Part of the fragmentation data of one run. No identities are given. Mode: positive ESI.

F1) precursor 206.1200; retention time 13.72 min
58.066(26%)
109.076(3%)
113.964(4%)
115.964(100%)
116.053(6%)
123.044(7%)
123.092(4%)
124.087(3%)
133.975(12%)
149.060(5%)
156.991(3%)
158.100(3%)
164.094(4%)
164.106(4%)
164.119(7%)
165.064(4%)
165.102(4%)
165.114(11%)
165.991(3%)
184.002(6%)
189.091(6%)

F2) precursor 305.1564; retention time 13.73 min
67.911(2%)
76.932(2%)
87.977(12%)
90.977(2%)
91.054(8%)
126.005(2%)
167.993(5%)
175.101(3%)
305.156(100%)

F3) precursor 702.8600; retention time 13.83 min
90.977(45%)
158.964(54%)
184.074(6%)
226.952(100%)
270.235(1%)
294.941(2%)
362.925(12%)
397.687(1%)

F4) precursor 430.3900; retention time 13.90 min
72.906(4%)
92.035(4%)
189.989(4%)
273.904(5%)
283.263(7%)
300.824(6%)
310.808(7%)
311.294(100%)
312.297(17%)
321.161(4%)
328.821(8%)
334.899(5%)
356.814(7%)
402.754(5%)
430.390(11%)

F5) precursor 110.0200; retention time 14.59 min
69.934(2%)
72.937(4%)
77.999(29%)
86.006(2%)
87.004(100%)
88.004(8%)
90.948(3%)
96.009(5%)
97.009(2%)

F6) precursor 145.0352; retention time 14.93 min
55.935(2%)
60.987(2%)
62.930(14%)
72.937(2%)
78.997(3%)
84.960(11%)
90.948(3%)
97.008(5%)
103.955(12%)
104.009(5%)
116.952(1%)
117.959(1%)
118.967(9%)
121.966(85%)
122.019(100%)
122.970(1%)
126.956(7%)
145.036(3%)

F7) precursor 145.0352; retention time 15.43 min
62.930(3%)
78.997(2%)
84.960(14%)
97.008(5%)
98.987(1%)
102.971(1%)
103.956(3%)
104.009(4%)
118.967(4%)
121.966(16%)
122.019(100%)
123.023(1%)
126.955(3%)
145.035(3%)

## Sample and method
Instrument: Q Exactive
Run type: blank
Project: ABX 3D Mouse Plates 22-28
